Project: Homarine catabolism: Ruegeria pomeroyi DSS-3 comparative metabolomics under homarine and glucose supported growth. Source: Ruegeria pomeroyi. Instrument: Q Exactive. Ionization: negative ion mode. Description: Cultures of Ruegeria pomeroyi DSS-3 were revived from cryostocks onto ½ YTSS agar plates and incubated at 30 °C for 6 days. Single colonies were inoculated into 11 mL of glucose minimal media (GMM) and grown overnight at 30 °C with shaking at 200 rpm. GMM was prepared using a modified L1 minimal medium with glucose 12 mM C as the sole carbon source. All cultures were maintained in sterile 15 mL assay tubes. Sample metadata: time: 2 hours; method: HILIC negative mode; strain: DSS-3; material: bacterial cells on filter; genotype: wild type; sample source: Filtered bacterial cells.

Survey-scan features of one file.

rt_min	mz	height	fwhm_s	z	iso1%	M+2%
23.73	105.0446	7.9e5	10	-	-	-
23.73	118.0399	6.4e5	38	1	12	-
23.75	107.0239	1.8e6	13	-	-	-
23.75	65.9973	1.3e6	22	-	-	-
23.75	99.0187	1.3e6	22	-	-	-
23.75	75.0075	8.7e5	5	-	-	-
23.75	72.9919	6.5e5	19	-	-	-
23.76	132.0556	1.5e6	7	-	-	-
23.78	93.0082	9.3e5	21	-	-	-
23.79	80.9639	9.1e5	7	-	-	-
23.81	94.9918	8.8e5	5	-	-	-
23.81	105.0446	7.8e5	5	-	-	-
23.83	65.9973	1.5e6	8	-	-	-
23.83	96.0078	1.1e6	18	-	-	-
23.83	145.0510	1.0e6	119	-	-	-
23.83	93.0081	1.0e6	4	-	-	-
23.83	81.0445	9.6e5	23	-	-	-
23.83	73.0157	9.5e5	18	-	-	-
23.83	72.9918	7.8e5	4	-	-	-
23.83	133.0508	4.8e5	110	-	-	-
23.86	90.9701	1.2e6	6	-	-	-
23.87	61.9874	7.2e5	7	-	-	-
23.87	202.0728	3.6e5	82	-	-	-
23.89	66.0085	1.6e6	10	-	-	-
23.89	124.0505	1.0e6	18	-	-	-
23.90	97.0395	1.1e6	14	-	-	-
23.92	86.0235	2.0e6	16	-	-	-
23.92	131.0352	5.8e5	54	-	-	-
23.92	110.0235	5.3e5	28	-	-	-
23.93	93.0082	1.2e6	5	-	-	-
23.93	81.0446	1.0e6	11	1	5	-
23.93	121.0508	6.5e5	117	-	-	-
23.95	106.0398	7.2e6	119	-	-	-
23.95	95.0238	2.3e6	36	-	-	-
23.95	134.0349	2.0e6	27	-	-	-
23.95	96.0078	1.5e6	9	-	-	-
23.95	113.0344	1.5e6	22	-	-	-
23.95	163.0616	1.1e6	104	-	-	-
23.95	150.0663	8.6e5	104	-	-	-
23.95	120.0555	7.9e5	104	-	-	-
23.95	90.0085	6.8e5	80	-	-	-
23.95	111.0552	6.2e5	62	-	-	-
23.95	138.0662	5.3e5	104	-	-	-
23.95	135.0189	5.1e5	38	-	-	-
23.95	187.0618	4.7e5	100	-	-	-
23.97	119.0239	1.1e6	21	-	-	-
23.97	94.9918	8.5e5	14	-	-	-
23.98	97.0395	1.3e6	7	-	-	-
24.00	66.0085	1.6e6	6	-	-	-
24.00	87.0075	5.3e5	27	-	-	-
24.01	73.0157	1.3e6	7	-	-	-
24.01	80.9639	9.5e5	15	-	-	-
24.03	140.0455	9.5e5	29	-	-	-
24.03	123.0552	7.7e5	84	-	-	-
24.03	133.0396	5.6e5	75	-	-	-
24.06	86.0235	2.0e6	9	-	-	-
24.07	65.0133	2.6e6	35	-	-	-
24.07	65.9973	1.7e6	16	-	-	-
24.07	97.0395	1.3e6	7	-	-	-
24.07	72.9919	1.1e6	15	-	-	-
24.07	114.0185	1.0e6	26	-	-	-
24.09	81.0445	1.0e6	10	-	-	-
24.09	94.9918	1.0e6	38	-	-	-
24.09	110.0429	4.6e5	96	-	-	-
24.12	76.9868	1.9e6	25	-	-	-
24.12	73.0157	1.5e6	7	-	-	-
24.12	90.9701	1.2e6	14	-	-	-
24.14	86.0235	2.2e6	6	-	-	-
24.15	119.0239	1.3e6	24	1	9	-
24.17	66.0085	1.7e6	13	-	-	-
24.17	121.0396	1.4e6	37	-	-	-
24.17	132.0556	1.4e6	38	-	-	-
24.17	93.0082	1.1e6	12	-	-	-
24.17	123.0188	9.8e5	37	-	-	-
24.17	162.0664	6.1e5	104	-	-	-
24.17	107.0432	4.2e5	102	-	-	-
24.18	80.9639	9.4e5	15	-	-	-
24.22	124.0505	1.0e6	15	-	-	-
24.23	113.0344	1.6e6	27	-	-	-
24.23	81.0446	9.8e5	11	-	-	-
24.25	90.9701	1.2e6	7	-	-	-
24.25	61.9872	1.1e6	6	-	-	-
24.26	102.0184	4.6e5	37	-	-	-
24.28	66.0085	1.6e6	5	-	-	-
24.31	93.0081	9.6e5	6	-	-	-
24.31	100.0028	8.8e5	35	-	-	-
24.31	93.0333	3.7e5	49	-	-	-
24.34	76.9868	2.3e6	25	-	-	-
24.34	66.0085	1.5e6	5	-	-	-
24.34	97.0395	1.3e6	9	-	-	-
24.34	123.0188	1.1e6	7	-	-	-
24.36	124.0504	9.4e5	6	-	-	-
24.36	112.9844	7.2e5	84	-	-	-
24.37	80.9639	1.0e6	6	-	-	-
24.42	81.0446	9.5e5	18	-	-	-
24.42	112.0392	4.3e5	47	-	-	-
24.44	66.0085	1.3e6	4	-	-	-
24.44	90.9701	1.2e6	13	-	-	-
24.48	97.0395	1.3e6	5	-	-	-
24.48	80.9639	1.1e6	9	-	-	-
24.55	97.0395	1.5e6	17	-	-	-
24.55	90.9701	1.2e6	8	-	-	-
24.56	123.0188	1.0e6	8	-	-	-
24.58	66.0085	1.7e6	8	-	-	-
24.58	138.0298	1.0e6	55	-	-	-
24.58	124.0505	9.5e5	14	-	-	-
24.58	115.0137	5.3e5	51	-	-	-
24.59	75.0075	1.7e6	49	-	-	-
24.61	76.0028	7.9e5	60	-	-	-
24.62	61.9871	1.3e6	5	-	-	-
24.64	101.0232	5.4e5	62	-	-	-
24.78	90.9701	1.3e6	11	-	-	-
24.80	80.9639	1.0e6	7	-	-	-
24.81	66.0085	2.5e6	18	-	-	-
24.81	119.0239	1.3e6	35	-	-	-
24.81	179.0567	5.8e5	79	-	-	-
24.81	154.0612	5.0e5	70	-	-	-
24.83	83.0238	1.2e7	78	-	-	-
24.83	68.0129	1.1e7	67	-	-	-
24.83	109.0395	8.4e6	91	-	-	-
24.83	98.0235	5.5e6	67	1	6	2
24.83	122.0348	4.4e6	84	1	5	5
24.83	136.0506	3.7e6	84	-	-	-
24.83	107.0239	3.5e6	73	1	5	-
24.83	91.0289	3.3e6	100	-	-	-
24.83	95.0238	3.1e6	48	1	4	-
24.83	92.0242	3.1e6	83	-	-	-
24.83	99.0188	3.0e6	68	1	4	-
24.83	125.0345	3.0e6	75	1	5	3
24.83	86.0235	2.9e6	47	-	-	-
24.83	111.0188	2.7e6	68	-	-	-
24.83	82.0286	2.4e6	85	-	-	-
24.83	148.0506	2.2e6	101	1	10	3
24.83	137.0346	2.1e6	77	-	-	-
24.83	121.0396	2.0e6	44	-	-	-
24.83	108.0191	1.9e6	75	-	-	-
24.83	97.0395	1.9e6	10	1	5	-
24.83	152.0456	1.5e6	78	-	-	-
24.83	138.0298	1.3e6	23	-	-	-
24.83	140.0455	1.2e6	55	-	-	-
24.83	132.0556	1.2e6	19	-	-	-
24.83	124.0505	1.1e6	22	-	-	-
24.83	150.0299	1.1e6	71	1	8	-
24.83	139.0502	9.6e5	79	-	-	-
24.83	141.0295	9.4e5	67	-	-	-
24.83	128.0342	8.7e5	69	-	-	-
24.83	175.0617	8.7e5	102	-	-	-
24.83	87.0075	7.9e5	56	-	-	-
24.83	94.0286	7.5e5	79	-	-	-
24.83	161.0460	7.2e5	94	-	-	-
24.83	149.0459	7.1e5	91	1	8	-
24.83	84.0191	6.7e5	84	-	-	-
24.83	143.0452	6.5e5	37	-	-	-
24.83	67.0289	6.4e5	82	-	-	-
24.83	82.0398	6.2e5	101	-	-	-
24.83	155.0453	6.1e5	67	-	-	-
24.83	112.0392	6.0e5	18	-	-	-
24.83	130.0400	6.0e5	109	-	-	-
24.83	168.0406	6.0e5	74	-	-	-
24.83	191.0568	5.8e5	84	-	-	-
24.83	151.0503	5.3e5	79	-	-	-
24.83	135.0301	5.0e5	78	-	-	-
24.83	156.0405	3.9e5	70	-	-	-
24.83	194.0564	3.8e5	34	-	-	-
24.84	134.0349	2.3e6	48	1	8	-
24.84	113.0345	2.2e6	31	-	-	-
24.84	110.0348	1.4e6	36	1	6	-
24.84	164.0457	1.3e6	77	-	-	-
24.84	123.0188	1.3e6	18	-	-	-
24.84	105.0446	9.4e5	65	-	-	-
24.84	127.0502	8.7e5	80	1	10	-
24.84	166.0613	8.6e5	80	-	-	-
24.84	120.0192	8.3e5	75	-	-	-
24.84	110.0235	7.9e5	62	-	-	-
24.84	146.0350	7.4e5	84	-	-	-
24.84	126.0297	7.3e5	67	-	-	-
24.84	118.0399	7.3e5	71	-	-	-
24.84	111.0552	6.7e5	37	-	-	-
24.84	178.0614	6.0e5	85	-	-	-
24.84	182.0563	5.5e5	51	-	-	-
24.84	149.0347	4.9e5	75	-	-	-
24.84	176.0458	4.6e5	77	-	-	-
24.84	101.0344	4.6e5	66	-	-	-
24.84	116.0242	4.4e5	86	-	-	-
24.84	193.0724	4.1e5	85	-	-	-
24.84	137.0457	3.9e5	40	-	-	-
24.84	173.0460	3.7e5	103	-	-	-
24.86	90.9701	1.1e6	5	-	-	-
24.86	81.0446	9.6e5	15	-	-	-
24.86	153.0296	6.1e5	68	-	-	-
24.86	162.0300	3.6e5	78	-	-	-
24.88	135.0189	6.0e5	43	-	-	-
24.88	84.0272	4.1e5	75	-	-	-
24.92	90.9701	1.1e6	5	-	-	-
24.94	105.0446	7.4e5	4	-	-	-
24.96	94.9918	7.3e5	7	-	-	-
